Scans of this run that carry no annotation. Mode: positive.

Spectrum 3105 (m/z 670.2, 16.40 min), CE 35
282.0 25
317.1 13
319.9 91
341.8 25
401.1 16
405.0 11
469.0 10
481.8 14
487.1 19
508.0 100
572.2 12
576.8 13
601.7 19
618.6 17
623.9 9
634.3 13
637.0 11
647.8 11
652.1 21
653.4 10
660.1 20
660.9 27

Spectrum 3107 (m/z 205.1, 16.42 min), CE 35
188.1 100

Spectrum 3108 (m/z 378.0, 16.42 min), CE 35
309.9 100

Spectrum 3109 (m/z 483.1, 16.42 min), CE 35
188.4 18
205.2 20
283.1 22
303.2 13
321.1 38
347.1 17
351.0 14
363.1 19
366.4 15
378.4 15
382.1 12
383.5 12
385.3 13
421.3 14
439.2 18
441.9 23
450.8 15
459.6 30
464.5 34
465.2 100
471.6 12
474.0 16

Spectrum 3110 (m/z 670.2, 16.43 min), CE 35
222.3 41
320.0 100
337.2 26
362.2 23
384.0 24
401.1 46
417.6 35
443.1 26
457.9 21
459.3 35
508.0 52
537.9 64
539.3 21
546.5 21
577.4 44
588.1 21
599.2 21
601.9 36
603.9 61
610.8 54
648.4 39
660.4 34

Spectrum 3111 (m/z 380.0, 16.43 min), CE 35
311.9 100

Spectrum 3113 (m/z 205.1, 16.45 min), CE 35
188.1 100

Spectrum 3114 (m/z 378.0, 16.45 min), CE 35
309.9 100

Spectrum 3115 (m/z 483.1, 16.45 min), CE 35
180.2 11
205.2 36
283.1 18
302.6 9
303.3 29
321.2 45
349.1 11
350.5 12
351.3 9
354.2 12
363.2 16
367.2 30
438.1 10
439.3 14
442.0 13
443.1 17
446.7 16
447.3 20
465.1 100
466.1 21
468.3 9
473.4 20

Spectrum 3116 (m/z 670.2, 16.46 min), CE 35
282.0 22
319.8 72
327.1 14
384.3 26
458.2 16
469.3 22
471.7 26
504.9 17
508.0 48
524.2 15
526.5 41
540.2 20
589.6 20
611.0 92
618.0 26
622.5 100
624.3 20
626.3 23
634.2 30
649.8 20
652.0 57
661.0 42

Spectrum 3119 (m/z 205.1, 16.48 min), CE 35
188.1 100

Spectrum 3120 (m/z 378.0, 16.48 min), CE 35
309.9 100

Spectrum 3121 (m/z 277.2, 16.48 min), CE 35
114.2 18
115.3 7
147.3 3
217.2 17
218.3 5
235.2 4
260.2 100

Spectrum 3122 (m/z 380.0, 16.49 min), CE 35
312.0 100

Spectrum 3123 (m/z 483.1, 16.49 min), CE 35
180.3 15
197.0 8
256.0 8
275.3 7
282.9 8
285.1 7
302.9 11
321.2 41
348.9 7
351.1 20
367.1 37
382.2 14
400.3 11
416.2 17
437.1 21
439.4 24
441.9 28
451.1 8
464.4 19
465.0 100
466.0 22
474.4 16

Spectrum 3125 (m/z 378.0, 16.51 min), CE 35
309.9 100

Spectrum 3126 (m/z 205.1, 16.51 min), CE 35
188.1 100

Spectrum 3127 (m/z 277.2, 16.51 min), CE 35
114.3 18
115.4 7
147.2 3
217.2 17
218.1 6
235.2 4
260.1 100

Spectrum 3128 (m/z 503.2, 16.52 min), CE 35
283.1 7
322.1 10
324.2 6
485.1 100
485.9 7

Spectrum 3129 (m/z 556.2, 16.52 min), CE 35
187.1 31
311.0 23
322.3 8
323.1 25
326.4 7
328.9 23
340.3 11
341.2 100
358.7 49
380.1 14
423.0 7
424.1 9
427.9 7
441.4 7
479.6 10
492.1 9
502.9 9
512.2 54
513.1 29
520.3 14
538.1 63
539.1 13

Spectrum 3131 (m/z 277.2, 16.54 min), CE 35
114.3 17
115.3 6
147.2 3
217.2 19
218.2 6
235.2 5
260.2 100

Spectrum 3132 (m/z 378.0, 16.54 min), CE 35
309.9 100

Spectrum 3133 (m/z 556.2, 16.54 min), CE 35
175.2 7
187.3 10
205.0 8
311.3 24
323.2 24
329.0 26
330.4 10
341.1 100
344.7 7
357.2 8
358.8 72
383.1 7
423.2 8
449.2 7
512.1 41
513.4 7
520.0 11
523.2 10
526.9 7
538.2 60
539.1 15
543.8 10

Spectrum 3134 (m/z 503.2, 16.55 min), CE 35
283.2 8
322.1 10
324.1 8
485.1 100
486.0 9

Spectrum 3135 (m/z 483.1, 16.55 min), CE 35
283.2 27
303.2 17
304.2 13
320.6 21
321.3 71
339.7 9
349.2 9
367.1 15
373.2 13
375.4 10
422.8 9
435.9 9
437.0 21
440.2 9
446.8 18
450.9 19
453.1 8
459.0 9
464.3 27
465.2 100
466.3 10
473.5 15

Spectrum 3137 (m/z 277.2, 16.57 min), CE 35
114.3 19
115.2 7
147.1 5
217.2 19
218.2 6
235.2 3
260.1 100

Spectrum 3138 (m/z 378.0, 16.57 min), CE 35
309.9 100

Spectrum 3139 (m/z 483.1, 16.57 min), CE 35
283.2 13
302.2 11
320.0 40
320.9 40
330.2 13
363.2 8
367.2 26
369.2 9
397.3 8
437.0 10
438.0 8
439.1 14
442.0 15
444.8 8
447.2 25
453.2 9
464.2 16
465.2 100
466.0 11
469.1 8
473.9 19
475.1 9

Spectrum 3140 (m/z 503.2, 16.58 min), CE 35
283.2 7
322.1 9
324.1 10
371.0 3
405.0 3
423.1 17
457.1 4
485.1 100

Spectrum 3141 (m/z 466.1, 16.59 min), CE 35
177.2 6
207.3 10
262.7 5
283.7 4
285.3 13
287.0 7
301.2 9
303.1 5
304.0 13
368.0 12
368.9 100
375.9 10
379.1 4
392.9 5
394.0 8
403.0 8
419.8 9
422.1 8
447.2 27
448.2 37
448.9 56
456.9 10

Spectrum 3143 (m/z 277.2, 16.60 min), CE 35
114.3 18
115.2 7
147.1 3
217.2 19
218.2 5
235.2 3
260.1 100

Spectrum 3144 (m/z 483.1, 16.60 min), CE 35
185.6 13
277.9 13
302.4 19
303.1 15
304.2 22
320.0 32
321.1 31
329.5 9
330.2 10
340.3 21
354.2 16
361.9 15
367.0 13
381.4 15
421.6 15
437.1 13
439.3 14
442.0 10
461.3 16
464.3 44
465.2 100
465.9 32

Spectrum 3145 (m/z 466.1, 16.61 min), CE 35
207.1 10
218.0 7
251.1 5
285.1 5
286.2 16
303.1 11
304.2 16
319.2 5
331.0 7
351.0 8
368.2 22
368.9 100
393.0 6
410.0 9
421.0 11
421.9 5
433.6 5
439.5 5
447.1 19
447.9 23
448.8 24
458.3 5

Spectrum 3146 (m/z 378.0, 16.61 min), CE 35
309.5 24
310.1 100

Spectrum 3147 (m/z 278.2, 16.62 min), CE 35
114.2 20
115.2 16
147.2 4
217.1 13
218.2 24
219.3 5
236.3 4
260.2 56
261.2 100

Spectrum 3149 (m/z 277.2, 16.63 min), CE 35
114.3 20
115.3 8
147.2 4
217.2 19
218.2 5
235.2 3
260.1 100

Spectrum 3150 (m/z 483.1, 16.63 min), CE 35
277.3 24
277.9 13
283.3 22
302.9 26
305.1 22
321.2 45
330.0 64
351.1 24
354.0 17
362.1 79
367.0 15
402.4 16
412.0 14
420.9 22
437.1 16
443.3 23
447.3 23
460.8 37
464.1 28
465.0 100
465.7 79
468.6 15

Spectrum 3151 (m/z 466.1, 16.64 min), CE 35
207.2 11
224.9 7
268.1 12
270.2 7
286.2 15
301.1 5
304.1 37
312.0 4
330.5 4
368.4 30
369.0 100
386.5 4
393.9 8
401.3 7
403.3 5
408.5 6
420.2 6
422.3 7
447.3 6
448.1 37
449.0 42
456.8 16

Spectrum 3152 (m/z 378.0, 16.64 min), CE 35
309.9 100

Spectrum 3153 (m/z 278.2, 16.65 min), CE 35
114.2 15
115.2 12
116.2 4
217.3 6
218.2 17
219.2 5
236.1 4
260.2 23
261.2 100

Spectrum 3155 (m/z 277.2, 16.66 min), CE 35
114.3 18
115.3 7
147.2 4
217.2 19
218.2 6
235.2 4
260.1 100

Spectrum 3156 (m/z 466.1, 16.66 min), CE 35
187.3 4
207.2 7
268.1 6
285.1 7
286.2 7
304.2 12
312.4 4
318.2 4
344.3 4
345.3 4
352.2 11
368.7 100
369.4 7
383.8 9
422.4 12
430.3 5
447.1 18
448.3 37
449.2 9
452.1 8
456.7 15
457.4 6

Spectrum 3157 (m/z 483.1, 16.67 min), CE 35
283.0 16
302.1 13
303.0 8
320.1 30
321.2 20
330.1 47
344.1 12
354.2 19
362.1 100
367.3 16
369.6 9
377.1 20
397.2 15
425.5 10
426.8 8
442.1 16
449.9 8
455.1 7
464.4 46
465.2 50
466.4 21
474.0 40

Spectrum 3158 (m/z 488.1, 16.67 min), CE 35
267.0 4
280.9 5
298.9 31
300.1 10
314.9 14
315.9 6
324.9 23
325.9 11
330.9 3
332.9 4
342.9 4
346.9 4
348.0 5
391.1 31
406.9 9
408.0 5
443.9 7
444.9 5
470.1 27
470.7 100

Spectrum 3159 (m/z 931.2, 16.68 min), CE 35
415.0 23
418.9 73
435.3 25
481.9 55
483.2 44
550.9 57
562.3 29
571.5 71
581.0 100
602.5 34
603.6 25
606.8 31
706.2 69
706.9 49
754.3 35
769.3 67
779.3 57
784.4 57
856.9 57
903.6 64
912.6 91
913.5 23

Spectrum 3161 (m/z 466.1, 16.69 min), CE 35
207.3 10
235.2 4
239.0 5
268.1 10
303.3 16
304.3 10
312.4 5
327.4 4
349.8 10
352.0 6
367.2 6
368.3 7
368.9 100
385.2 5
405.3 3
409.3 4
416.4 3
422.1 7
436.7 5
447.9 23
448.8 22
456.8 12

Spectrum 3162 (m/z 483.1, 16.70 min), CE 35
174.3 8
320.1 35
321.1 11
322.3 13
330.2 77
351.1 8
354.1 9
362.2 99
367.2 6
368.9 7
384.3 10
392.9 11
396.2 13
436.8 6
439.1 9
447.2 10
455.1 8
464.2 27
465.4 100
466.4 6
468.2 6
473.9 7

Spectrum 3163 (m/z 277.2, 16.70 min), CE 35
114.2 18
115.2 8
147.3 3
217.2 20
218.2 6
235.2 4
260.2 100

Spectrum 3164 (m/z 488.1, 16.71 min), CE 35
201.1 4
281.0 4
299.0 20
300.0 6
314.9 11
316.0 6
324.9 11
326.0 11
390.5 4
391.2 24
408.0 5
444.0 3
445.0 3
469.6 16
470.5 100

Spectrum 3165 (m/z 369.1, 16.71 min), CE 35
130.0 4
207.1 100
351.0 4

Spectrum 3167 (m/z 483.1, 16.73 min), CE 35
277.0 4
283.2 4
302.6 5
303.5 5
320.1 27
321.0 17
330.2 54
362.1 100
367.2 3
420.6 4
422.4 5
426.5 4
436.9 8
439.1 6
441.9 4
447.1 5
448.8 4
464.5 15
465.3 60
466.3 4
468.7 4
473.9 6

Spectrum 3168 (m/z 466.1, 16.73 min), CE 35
281.0 9
290.3 9
303.0 12
304.2 21
312.3 23
332.4 9
334.2 9
336.6 8
352.0 26
353.2 7
368.4 26
369.0 100
370.9 8
403.1 8
420.0 8
421.1 9
422.3 17
443.2 9
447.1 30
448.2 24
448.9 32
458.4 8

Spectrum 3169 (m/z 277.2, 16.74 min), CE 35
114.3 19
115.2 7
147.2 3
217.2 20
218.2 6
235.2 4
260.1 100

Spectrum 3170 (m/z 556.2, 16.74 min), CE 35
256.2 14
305.0 13
311.1 15
320.4 22
321.1 23
322.2 18
323.1 36
328.8 30
338.4 17
341.1 100
342.2 13
358.6 77
379.9 14
380.5 18
412.4 18
443.1 10
503.1 14
511.3 12
512.2 80
531.7 11
538.2 58
539.2 20

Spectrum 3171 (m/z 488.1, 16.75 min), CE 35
299.0 11
300.0 7
315.0 5
315.9 3
325.0 7
326.0 12
332.7 3
347.9 3
391.2 18
408.1 4
469.5 14
470.6 100

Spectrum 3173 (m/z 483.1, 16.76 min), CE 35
247.1 4
275.2 5
283.2 7
287.2 4
313.3 5
320.0 27
321.1 19
330.1 59
344.2 8
353.0 4
362.2 100
364.3 5
378.2 5
393.0 6
396.1 8
437.1 10
439.1 17
459.2 4
464.1 13
465.0 64
465.7 8
473.7 7

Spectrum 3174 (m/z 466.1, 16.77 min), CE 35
207.2 17
267.2 24
281.1 27
312.2 34
332.2 36
345.0 18
348.1 17
351.1 19
351.9 21
353.0 20
368.2 32
368.9 54
400.6 17
401.6 39
403.4 17
420.1 20
421.1 74
422.2 44
434.2 21
447.6 100
448.3 81
457.0 65

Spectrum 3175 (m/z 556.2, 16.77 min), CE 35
175.1 10
204.9 18
305.0 13
308.2 11
321.1 55
322.0 19
323.2 13
329.0 19
341.0 42
358.7 15
380.6 27
427.1 10
492.2 11
493.3 11
512.4 74
526.3 11
527.2 14
530.5 16
538.1 100
539.1 18
543.1 16
547.4 23

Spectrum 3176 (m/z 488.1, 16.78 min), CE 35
231.1 7
260.1 4
299.0 13
300.0 5
315.0 6
316.0 6
325.2 8
326.0 14
342.5 5
347.3 6
354.3 8
355.2 5
356.2 5
391.1 26
407.5 7
441.0 4
442.1 6
452.3 5
456.9 5
469.6 30
470.5 100
478.6 4

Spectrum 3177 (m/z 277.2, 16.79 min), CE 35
114.2 17
115.2 7
147.2 4
217.2 19
218.1 5
235.2 4
260.2 100

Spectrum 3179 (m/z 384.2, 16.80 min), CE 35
222.2 3
316.0 3
338.0 4
348.6 5
366.3 30
367.0 100

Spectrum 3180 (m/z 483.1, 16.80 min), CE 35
199.1 3
247.0 4
275.2 6
283.2 5
284.1 3
320.0 14
321.2 9
330.2 35
338.1 4
341.3 3
362.2 100
378.1 5
396.0 6
437.1 6
437.9 4
439.2 11
451.0 5
464.0 5
465.3 24
469.5 5
472.9 6

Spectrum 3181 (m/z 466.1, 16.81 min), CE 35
223.5 26
268.3 31
273.6 15
275.0 20
281.0 74
324.3 14
332.3 49
348.5 36
351.3 15
360.9 25
364.2 19
368.6 15
378.2 29
385.0 25
407.8 28
418.9 18
419.9 33
422.1 100
447.3 83
448.1 75
449.0 28
457.0 54

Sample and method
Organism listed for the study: Arabidopsis thaliana
MS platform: LTQ-FT (Thermo Fisher Scientific)
Sample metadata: isolate: KDRI2022_SE20_AT0001; tissue: leaf; organism: Arabidopsis thaliana; genotype: wild-type
Dataset: Arabidopsis thaliana leaf metabolite analysis for a software test
Repository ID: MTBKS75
